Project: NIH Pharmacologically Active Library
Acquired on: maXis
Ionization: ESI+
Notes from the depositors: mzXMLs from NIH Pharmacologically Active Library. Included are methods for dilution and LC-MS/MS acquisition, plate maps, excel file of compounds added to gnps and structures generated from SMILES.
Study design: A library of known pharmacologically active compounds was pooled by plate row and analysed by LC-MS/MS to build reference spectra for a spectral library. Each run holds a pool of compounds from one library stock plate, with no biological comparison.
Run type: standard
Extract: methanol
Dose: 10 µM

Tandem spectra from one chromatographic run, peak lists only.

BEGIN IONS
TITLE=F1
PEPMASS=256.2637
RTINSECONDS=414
102.089 22
116.098 17
130.121 20
144.138 17
146.831 25
157.088 28
171.114 16
172.107 17
184.117 9
184.165 15
185.115 7
186.186 16
194.032 26
199.135 17
200.201 4
211.118 13
226.134 20
228.237 13
256.262 100
END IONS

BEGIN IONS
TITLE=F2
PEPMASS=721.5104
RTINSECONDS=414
97.061 36
162.934 29
174.121 27
247.871 22
263.887 21
308.173 10
336.880 23
339.853 21
383.335 27
478.417 14
530.791 18
537.385 49
538.388 18
539.405 26
562.006 23
563.375 20
567.317 27
573.325 16
577.326 32
588.416 27
593.298 12
613.302 19
619.399 23
622.296 27
634.084 22
678.349 31
707.451 17
721.500 100
END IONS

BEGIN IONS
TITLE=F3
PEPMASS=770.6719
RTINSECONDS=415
74.003 10
89.010 10
115.020 9
116.109 8
117.020 11
118.095 10
142.962 10
143.014 100
144.012 10
144.029 9
145.013 27
146.041 9
160.030 10
161.023 19
168.887 9
179.011 11
215.119 11
256.261 52
257.267 23
258.253 11
329.218 63
331.215 10
332.231 10
388.830 9
470.781 9
538.388 10
715.515 9
767.373 10
END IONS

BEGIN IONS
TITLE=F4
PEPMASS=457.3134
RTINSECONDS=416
109.100 27
121.057 13
121.100 47
177.122 32
181.099 22
193.129 21
211.011 23
225.156 40
227.138 26
281.018 29
332.285 30
372.194 25
383.246 25
399.817 32
419.356 25
455.303 18
457.311 100
END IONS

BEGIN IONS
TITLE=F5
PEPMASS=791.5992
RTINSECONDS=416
86.917 17
104.998 24
132.089 22
198.016 20
199.009 20
216.987 46
234.995 49
275.156 18
277.172 21
366.692 23
385.170 26
392.402 18
403.182 36
450.288 100
450.796 37
451.295 18
451.307 21
491.165 18
534.380 37
534.571 29
534.886 63
535.381 54
535.805 32
537.225 22
537.388 84
538.392 18
563.193 19
733.375 18
END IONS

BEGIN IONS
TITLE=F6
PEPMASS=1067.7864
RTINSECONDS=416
133.034 23
143.017 25
301.255 20
313.178 29
314.180 20
320.698 28
329.211 39
345.338 21
350.804 21
356.824 17
400.805 20
422.214 29
501.193 20
519.152 20
534.401 24
536.118 17
537.399 72
538.404 28
542.362 22
549.380 19
551.407 17
553.366 100
554.209 19
554.365 47
555.269 17
556.288 33
627.799 17
979.296 18
END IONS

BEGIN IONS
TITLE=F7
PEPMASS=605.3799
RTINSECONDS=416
150.132 39
153.021 29
169.052 24
182.936 31
190.933 29
195.941 27
202.974 27
210.968 25
249.950 36
278.235 26
302.061 31
332.213 28
359.295 31
421.156 24
448.289 27
466.244 24
496.339 42
496.503 34
522.955 34
535.289 29
537.392 100
538.382 63
539.391 30
539.428 27
555.428 27
599.363 23
603.287 23
603.415 22
END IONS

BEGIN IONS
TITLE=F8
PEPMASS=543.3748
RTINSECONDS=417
89.008 33
134.945 47
159.932 35
162.937 72
164.952 39
180.947 100
182.948 36
182.958 53
189.109 45
196.911 40
218.998 50
221.024 40
232.991 37
234.952 51
236.951 38
247.755 34
250.966 40
288.065 40
313.281 39
329.106 46
331.120 53
333.101 40
403.136 48
409.160 36
437.132 36
502.258 35
540.380 56
541.405 56
END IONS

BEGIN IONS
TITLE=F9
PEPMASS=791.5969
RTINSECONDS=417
216.984 38
234.997 69
274.223 23
276.138 24
278.209 25
282.097 32
366.209 29
366.697 25
367.673 33
385.175 42
403.181 51
422.725 23
450.296 28
450.786 33
451.297 41
452.299 44
534.388 100
534.887 76
535.384 25
535.891 45
536.879 24
537.390 34
577.344 27
601.343 26
626.298 26
731.376 38
732.400 23
772.531 30
END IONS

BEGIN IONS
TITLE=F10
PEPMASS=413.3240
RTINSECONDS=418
166.174 3
186.091 13
217.100 4
232.193 11
243.156 11
285.130 15
293.134 7
299.021 12
299.796 8
302.144 9
324.161 9
335.034 5
337.011 4
382.140 10
384.841 10
411.737 2
413.318 100
END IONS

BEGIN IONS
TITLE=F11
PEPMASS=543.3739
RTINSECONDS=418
162.940 11
177.084 61
180.939 11
182.937 19
188.983 11
206.165 13
220.973 12
229.052 14
234.957 12
236.947 18
244.072 11
252.972 11
267.116 11
269.086 29
273.044 15
276.035 12
329.100 24
340.186 100
341.193 29
355.742 11
379.203 46
380.198 19
423.182 24
468.546 11
502.049 11
502.265 49
503.263 21
540.398 22
END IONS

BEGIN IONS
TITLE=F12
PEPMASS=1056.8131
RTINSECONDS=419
340.186 4
502.265 7
503.267 2
537.393 72
538.397 85
539.395 51
540.396 12
541.394 3
543.376 2
546.257 100
547.261 25
548.258 4
END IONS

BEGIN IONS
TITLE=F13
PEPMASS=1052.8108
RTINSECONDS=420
365.181 5
383.195 8
384.198 5
393.213 8
394.219 5
395.228 9
396.234 9
401.207 8
421.209 6
422.213 8
439.219 6
440.222 6
441.223 6
480.285 6
481.287 7
488.252 13
489.255 20
490.259 8
506.263 26
507.267 28
508.267 13
524.275 81
525.277 100
526.279 44
527.285 11
537.392 87
538.396 33
539.395 8
END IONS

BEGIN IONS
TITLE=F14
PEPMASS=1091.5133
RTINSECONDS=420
168.036 3
291.077 4
301.186 2
340.095 2
409.137 5
425.127 3
445.172 7
446.195 2
502.261 3
513.562 2
514.212 2
524.247 5
525.259 5
546.256 15
547.263 8
548.269 4
563.216 3
565.203 3
567.042 3
568.237 100
569.238 44
570.249 11
577.329 5
578.342 3
579.321 3
580.193 11
581.208 3
582.207 4
END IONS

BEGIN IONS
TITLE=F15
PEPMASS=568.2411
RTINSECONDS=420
151.121 24
161.057 19
168.038 33
172.112 15
182.083 12
186.085 20
207.049 24
208.075 16
214.892 18
254.089 17
291.075 53
304.137 17
313.778 26
331.154 23
333.963 17
353.145 17
362.167 13
362.198 17
379.188 22
385.165 13
445.161 20
446.170 36
462.196 13
524.246 20
524.399 21
525.250 15
566.359 15
568.237 100
END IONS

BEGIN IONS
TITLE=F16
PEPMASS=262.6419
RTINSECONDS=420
94.030 21
105.074 23
109.061 21
110.073 23
112.988 20
121.097 25
131.055 24
132.038 20
133.096 26
142.053 22
154.072 21
160.078 21
161.070 43
162.071 21
173.074 30
178.061 22
183.060 30
189.064 100
190.066 32
195.031 21
201.092 28
213.102 29
215.082 21
225.096 27
231.108 27
241.094 22
254.143 21
257.126 38
END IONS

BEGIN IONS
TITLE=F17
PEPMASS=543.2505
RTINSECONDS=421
137.095 4
162.935 3
175.113 3
177.088 26
178.093 2
186.087 5
189.067 4
202.053 4
220.062 4
229.063 3
238.069 4
269.089 18
298.111 3
300.156 9
301.105 3
329.096 2
340.187 100
341.195 18
353.147 3
356.149 5
379.197 36
380.201 4
383.157 8
395.239 4
423.188 40
424.190 10
502.267 70
503.269 23
END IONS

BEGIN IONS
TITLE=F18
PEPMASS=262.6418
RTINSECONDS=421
94.028 43
94.057 21
95.043 28
106.066 20
111.965 23
117.053 24
120.041 60
121.051 45
121.103 22
128.060 48
145.081 22
149.134 22
160.062 24
161.068 32
171.050 30
173.071 21
175.120 23
188.062 47
189.064 100
200.089 35
201.062 33
211.877 21
212.109 25
213.096 25
215.076 35
241.098 53
242.108 33
247.126 22
END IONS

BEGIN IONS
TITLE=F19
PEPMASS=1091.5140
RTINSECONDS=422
240.956 3
251.040 2
291.073 2
379.195 3
409.146 5
411.139 5
445.170 5
524.250 6
546.258 21
547.266 6
548.266 2
568.238 100
569.242 51
570.242 7
577.334 10
578.338 3
579.329 5
580.193 3
580.332 2
582.196 2
END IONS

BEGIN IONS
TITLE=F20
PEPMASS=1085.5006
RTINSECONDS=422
220.061 4
291.058 4
340.182 3
356.155 6
357.149 3
362.159 3
374.138 4
374.167 4
392.166 4
408.109 4
445.163 8
457.160 3
461.790 3
524.248 4
525.246 4
546.249 9
558.435 3
562.224 25
562.275 6
563.226 7
564.183 3
564.223 3
568.240 100
569.239 19
570.244 8
577.333 5
580.233 4
1085.486 4
END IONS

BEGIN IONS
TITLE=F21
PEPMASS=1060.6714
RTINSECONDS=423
340.186 3
379.205 2
423.182 2
502.269 10
538.398 2
540.398 2
543.366 6
544.370 6
544.875 5
546.255 100
547.261 39
548.266 9
553.251 2
END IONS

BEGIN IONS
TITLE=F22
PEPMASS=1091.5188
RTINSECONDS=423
199.175 6
201.005 6
240.959 21
242.958 16
280.758 5
291.059 6
339.156 6
379.193 5
409.146 32
410.152 13
411.147 15
412.143 11
430.417 6
445.163 8
502.244 6
532.645 5
546.245 12
568.240 52
569.242 22
576.188 5
576.389 6
577.334 100
578.335 43
579.331 54
580.192 9
580.347 24
581.327 10
619.380 5
END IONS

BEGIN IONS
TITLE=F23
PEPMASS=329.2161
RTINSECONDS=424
47.907 28
102.911 22
104.906 28
118.950 24
136.936 37
144.933 30
146.925 24
162.932 36
162.951 24
164.927 26
166.932 22
180.947 100
182.890 26
182.947 52
198.016 22
198.919 23
202.874 29
204.960 23
211.972 22
218.985 26
218.996 31
220.981 28
232.994 42
236.015 28
259.059 26
263.118 23
311.181 24
327.095 29
END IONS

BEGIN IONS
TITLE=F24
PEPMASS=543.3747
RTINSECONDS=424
91.087 12
125.064 12
160.918 13
162.933 25
164.929 12
177.087 54
180.943 14
184.049 12
219.002 13
220.987 14
234.952 12
261.035 15
269.090 18
329.111 24
331.096 16
340.184 100
341.178 22
379.196 25
380.200 18
383.162 14
385.270 12
403.051 12
423.190 44
431.251 12
502.265 66
503.262 13
540.396 29
541.406 21
END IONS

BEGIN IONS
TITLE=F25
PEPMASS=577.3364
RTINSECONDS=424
75.107 13
119.085 13
121.096 17
135.126 18
147.118 17
160.968 15
163.018 16
168.930 14
168.956 18
170.930 25
206.125 20
222.957 14
240.958 100
241.955 17
242.959 27
247.223 15
303.148 25
325.269 19
405.132 19
409.154 21
410.151 13
411.134 20
429.286 15
434.369 14
503.361 15
575.361 35
575.428 14
577.337 38
END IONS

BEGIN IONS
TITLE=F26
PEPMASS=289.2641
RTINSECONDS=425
77.061 37
91.054 100
91.068 47
106.066 42
133.850 38
152.151 36
160.101 28
187.129 29
198.207 45
212.239 41
223.087 5
226.122 29
272.199 16
274.150 34
274.190 31
284.129 30
END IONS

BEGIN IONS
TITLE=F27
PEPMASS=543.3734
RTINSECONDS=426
91.093 20
180.943 32
182.945 22
200.142 21
202.974 21
216.981 28
218.995 22
230.996 31
231.211 22
236.950 31
247.015 21
260.037 21
269.085 31
289.052 20
297.759 20
306.976 23
332.129 23
340.187 100
341.188 31
379.195 34
398.386 23
403.179 22
423.187 37
502.260 64
503.279 30
509.124 22
540.395 32
541.405 40
END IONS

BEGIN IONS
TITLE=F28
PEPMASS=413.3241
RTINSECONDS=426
53.968 8
126.952 10
159.115 5
210.052 10
244.122 7
265.717 5
290.139 11
314.067 6
328.353 2
367.055 9
367.284 7
390.307 6
392.903 10
399.105 8
409.692 5
411.341 2
413.321 100
END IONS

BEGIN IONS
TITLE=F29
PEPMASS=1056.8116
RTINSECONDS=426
537.393 100
538.396 91
539.395 43
540.396 13
541.398 5
543.367 2
544.362 2
546.256 8
END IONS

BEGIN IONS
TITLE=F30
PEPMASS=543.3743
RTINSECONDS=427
50.938 40
123.135 44
162.935 57
166.929 34
180.942 100
182.939 36
203.962 36
211.969 37
216.977 46
220.990 65
226.994 37
234.965 49
238.145 37
238.981 40
259.023 38
269.088 52
329.107 60
333.135 46
340.184 96
379.197 78
380.203 50
403.147 63
423.186 69
502.266 90
503.272 38
537.386 35
539.404 53
540.396 81
END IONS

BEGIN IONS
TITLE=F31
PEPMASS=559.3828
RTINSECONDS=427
45.067 10
101.057 13
156.938 10
198.970 15
250.151 18
263.115 10
279.905 13
284.892 8
310.297 12
331.129 9
351.102 13
352.084 12
352.188 14
352.383 16
376.133 12
440.263 8
483.191 8
503.303 10
513.373 10
514.393 13
519.307 12
527.220 14
538.356 15
541.566 9
556.192 17
556.376 13
557.210 13
559.379 100
END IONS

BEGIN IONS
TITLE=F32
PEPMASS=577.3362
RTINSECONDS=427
55.051 26
122.943 28
123.127 28
164.138 17
168.933 53
169.936 19
170.933 32
187.947 26
188.942 28
198.947 26
203.005 27
221.827 26
240.960 100
241.961 25
242.954 26
243.957 19
348.225 25
355.239 20
402.320 20
409.139 41
410.151 18
411.145 29
412.149 52
421.989 27
456.382 26
516.385 18
574.278 20
575.375 44
END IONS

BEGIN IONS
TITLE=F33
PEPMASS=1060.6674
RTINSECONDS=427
143.014 8
183.103 10
210.974 11
477.507 8
502.236 9
502.277 11
503.259 9
509.155 9
521.591 10
537.393 18
538.403 12
539.393 11
540.396 21
541.394 13
542.397 8
543.366 52
543.864 26
544.368 27
544.861 14
546.021 12
546.259 100
546.890 12
547.263 48
548.270 13
548.343 9
551.390 10
577.327 10
679.310 8
END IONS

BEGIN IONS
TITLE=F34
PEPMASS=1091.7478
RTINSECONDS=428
143.015 6
153.060 4
161.028 4
231.877 4
240.957 30
242.956 12
243.971 4
329.203 3
335.394 4
352.199 5
361.312 4
409.145 29
410.149 8
411.144 24
412.143 5
413.192 4
433.950 4
445.717 3
521.836 4
543.396 5
554.106 4
576.312 4
577.333 100
578.334 39
579.328 61
580.329 23
581.316 7
1089.646 3
END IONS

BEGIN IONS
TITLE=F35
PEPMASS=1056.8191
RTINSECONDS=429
537.393 96
538.396 100
539.395 55
540.394 14
541.391 3
543.367 3
543.871 2
544.368 2
546.254 3
END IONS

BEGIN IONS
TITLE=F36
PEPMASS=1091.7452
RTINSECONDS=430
143.017 11
168.940 5
184.236 4
186.947 4
193.206 4
224.955 4
240.957 33
241.963 6
242.908 4
242.960 8
307.178 3
376.770 3
390.925 4
397.040 3
409.148 28
409.237 3
410.151 5
411.142 14
412.151 5
445.012 3
508.833 4
576.556 4
577.332 100
578.337 34
579.334 61
580.340 17
581.337 4
582.339 5
END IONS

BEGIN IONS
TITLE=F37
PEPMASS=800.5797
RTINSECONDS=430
162.933 25
166.177 22
216.989 22
219.002 22
220.977 38
222.998 29
247.007 27
259.033 26
329.119 34
332.129 28
375.185 52
459.272 36
461.272 23
509.137 39
509.172 50
537.388 73
543.380 100
543.869 38
544.369 60
544.870 43
545.365 38
677.334 30
678.357 34
746.375 22
749.354 36
750.373 34
751.357 53
752.359 37
END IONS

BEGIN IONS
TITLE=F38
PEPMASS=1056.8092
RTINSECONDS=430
537.394 88
538.397 100
539.396 54
540.396 16
543.370 3
543.865 2
544.366 2
546.258 3
END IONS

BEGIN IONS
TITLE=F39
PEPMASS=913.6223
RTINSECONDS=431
68.901 4
133.084 4
135.112 4
136.002 5
136.074 4
210.090 4
218.222 4
222.952 4
262.118 4
276.181 5
283.948 4
290.984 4
309.383 4
335.861 4
338.676 4
365.375 5
390.134 4
392.820 4
398.727 4
399.209 100
400.212 29
400.257 4
400.329 4
401.208 13
472.830 5
498.168 4
537.385 11
911.613 4
END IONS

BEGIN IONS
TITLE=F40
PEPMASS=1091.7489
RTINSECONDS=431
143.011 12
186.955 4
240.956 20
241.961 5
242.959 14
243.131 4
243.967 4
266.961 5
302.864 4
315.179 5
329.215 5
343.997 4
404.315 4
408.902 4
409.144 28
410.149 22
411.142 23
412.150 8
432.807 4
463.768 5
555.780 4
577.331 100
578.239 5
578.337 51
579.330 98
580.331 17
581.332 6
582.321 4
END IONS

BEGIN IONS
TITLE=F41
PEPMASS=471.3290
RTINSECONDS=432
105.074 16
158.088 16
160.114 15
194.156 12
211.237 3
233.009 15
254.950 13
283.767 13
373.189 18
376.693 9
384.349 16
429.282 12
435.370 10
440.484 8
469.271 13
469.331 10
471.326 100
END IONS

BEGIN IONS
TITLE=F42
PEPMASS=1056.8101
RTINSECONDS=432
537.393 79
538.396 100
539.396 44
540.395 13
541.399 2
543.867 2
546.264 3
END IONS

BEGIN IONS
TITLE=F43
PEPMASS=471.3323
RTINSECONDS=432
71.924 21
85.079 22
105.069 20
121.101 12
135.112 13
146.087 19
152.153 16
156.109 10
173.939 14
233.216 21
246.088 21
271.966 12
288.991 12
295.082 14
296.085 15
298.140 10
301.055 12
312.288 16
339.228 27
360.249 10
363.308 10
365.135 10
389.202 13
401.155 13
415.423 19
426.161 18
469.349 16
471.330 100
END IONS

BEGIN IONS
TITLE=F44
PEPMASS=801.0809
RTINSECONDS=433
162.938 46
218.988 34
220.981 59
230.997 32
234.949 31
245.016 42
254.965 41
289.116 30
303.096 30
329.099 52
331.118 31
405.131 31
459.267 53
459.788 31
460.258 31
509.150 34
511.152 41
537.385 57
543.370 61
543.875 100
544.374 89
677.321 35
678.329 34
679.338 34
680.307 31
749.361 81
751.354 45
753.354 32
END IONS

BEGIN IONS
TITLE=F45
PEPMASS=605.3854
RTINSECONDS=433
73.930 26
101.061 20
131.085 29
163.112 23
163.146 22
191.968 28
216.981 25
217.100 34
262.866 19
268.932 32
303.130 28
327.037 23
343.730 20
350.829 20
365.181 22
399.160 25
426.432 23
536.269 20
536.339 19
537.390 100
538.392 68
539.388 34
540.408 19
565.326 19
578.358 23
603.388 44
603.420 57
603.462 21
END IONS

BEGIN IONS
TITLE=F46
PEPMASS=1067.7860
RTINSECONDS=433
143.017 14
235.171 14
324.666 12
329.229 13
349.425 12
379.197 13
403.494 15
419.188 12
432.264 15
470.758 13
515.593 13
517.411 14
535.224 14
537.398 20
537.575 13
538.423 20
546.254 14
551.407 75
552.367 14
552.404 24
552.866 14
553.272 28
553.359 100
554.365 18
555.179 12
555.372 13
555.784 13
1054.733 17
END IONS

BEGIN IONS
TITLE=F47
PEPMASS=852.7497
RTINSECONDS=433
115.017 11
124.085 9
133.031 12
142.123 9
143.015 100
144.019 14
145.011 10
155.136 11
182.898 10
214.862 10
319.309 10
321.316 9
329.206 21
335.077 9
336.178 12
337.219 13
338.173 10
338.349 16
339.243 10
341.266 9
433.233 12
444.272 9
484.981 10
521.331 10
537.389 16
685.416 10
789.932 9
849.583 10
END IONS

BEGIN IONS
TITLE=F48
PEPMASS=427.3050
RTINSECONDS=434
124.962 74
170.996 79
173.087 40
205.077 67
210.087 67
226.223 55
270.232 74
271.202 21
284.787 34
301.044 21
312.133 86
335.146 38
341.123 55
352.180 67
353.205 65
353.249 76
381.299 100
382.303 78
397.940 26
400.422 34
END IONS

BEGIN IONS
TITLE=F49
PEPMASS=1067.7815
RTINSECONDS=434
117.095 30
144.016 24
161.024 26
176.114 24
178.861 25
249.022 21
287.146 21
329.206 25
339.955 29
349.958 19
426.207 21
454.271 20
516.792 20
537.386 67
538.503 23
550.331 24
551.399 59
552.361 25
552.408 38
553.241 100
553.364 72
553.422 23
554.261 41
554.383 61
555.245 25
555.363 45
556.360 26
560.284 25
END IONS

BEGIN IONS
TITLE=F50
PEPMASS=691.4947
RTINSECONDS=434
145.962 21
158.992 19
180.173 28
189.040 22
196.903 32
246.107 27
291.208 13
331.107 27
335.117 30
354.118 20
390.165 17
397.766 25
501.371 28
526.164 13
533.328 23
537.391 27
539.405 21
605.405 13
606.429 25
621.418 23
622.389 30
629.400 12
637.294 19
653.308 35
685.718 14
688.457 22
689.516 13
691.491 100
END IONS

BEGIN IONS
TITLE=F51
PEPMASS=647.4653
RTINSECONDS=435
106.065 10
117.065 17
123.120 10
132.103 13
189.172 18
218.981 10
235.059 11
240.957 12
275.933 13
291.118 14
347.178 10
362.145 12
427.239 16
441.191 10
441.291 24
446.142 10
523.570 17
532.139 10
533.375 11
537.389 15
538.217 10
549.538 10
561.386 20
561.746 10
563.392 12
573.959 12
630.090 14
647.465 100
END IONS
